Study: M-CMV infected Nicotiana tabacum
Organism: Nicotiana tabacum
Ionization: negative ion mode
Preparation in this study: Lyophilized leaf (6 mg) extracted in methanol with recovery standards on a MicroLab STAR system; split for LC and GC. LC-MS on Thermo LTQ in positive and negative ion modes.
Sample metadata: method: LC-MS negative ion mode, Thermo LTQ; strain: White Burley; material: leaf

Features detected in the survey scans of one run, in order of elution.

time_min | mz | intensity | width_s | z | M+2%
0.56 | 190.9 | 1.9e5 | 2 | 1 | 2
0.56 | 173.0 | 2.2e4 | 2 | - | -
0.59 | 132.9 | 1.9e6 | 3 | 1 | -
0.59 | 194.9 | 1.9e5 | 2 | 1 | 10
0.59 | 230.9 | 4.7e4 | 2 | - | -
0.59 | 266.9 | 3.6e4 | 4 | - | -
0.59 | 274.0 | 1.6e4 | 2 | - | -
0.59 | 203.1 | 7.6e3 | 2 | - | -
0.59 | 95.1 | 6.9e3 | 5 | - | -
0.59 | 275.0 | 5.9e4 | 3 | 1 | 28
0.59 | 144.9 | 5.0e4 | 3 | - | -
0.59 | 117.2 | 4.4e4 | 3 | 1 | -
0.59 | 115.1 | 4.3e4 | 3 | - | -
0.59 | 103.1 | 4.2e4 | 3 | - | -
0.59 | 259.0 | 1.4e4 | 3 | - | -
0.59 | 357.0 | 8.5e3 | 3 | - | -
0.59 | 292.8 | 8.4e3 | 3 | - | -
0.59 | 305.0 | 5.2e3 | 4 | - | -
0.60 | 207.0 | 7.5e3 | 3 | - | -
0.60 | 351.1 | 7.5e3 | 4 | - | -
0.61 | 146.0 | 2.7e5 | 2 | 1 | 2
0.61 | 307.0 | 1.4e4 | 3 | 1 | 26
0.61 | 244.1 | 1.4e4 | 2 | - | -
0.61 | 288.9 | 1.0e4 | 4 | - | -
0.61 | 229.9 | 9.1e3 | 2 | - | -
0.61 | 333.1 | 8.1e3 | 3 | 1 | -
0.61 | 142.0 | 5.5e3 | 2 | - | -
0.62 | 97.0 | 4.0e5 | 2 | - | -
0.62 | 191.0 | 3.7e5 | 2 | 1 | 3
0.62 | 134.9 | 2.8e5 | 2 | - | -
0.62 | 209.0 | 1.2e5 | 2 | - | -
0.62 | 132.0 | 9.4e4 | 2 | - | -
0.62 | 81.1 | 2.8e4 | 2 | - | -
0.62 | 105.1 | 1.5e4 | 2 | - | -
0.62 | 279.0 | 1.2e4 | 2 | - | -
0.62 | 182.0 | 1.0e4 | 2 | - | -
0.62 | 83.1 | 1.0e4 | 2 | - | -
0.62 | 325.0 | 9.5e3 | 2 | - | -
0.62 | 268.9 | 9.0e3 | 2 | - | -
0.62 | 129.1 | 8.5e3 | 2 | - | -
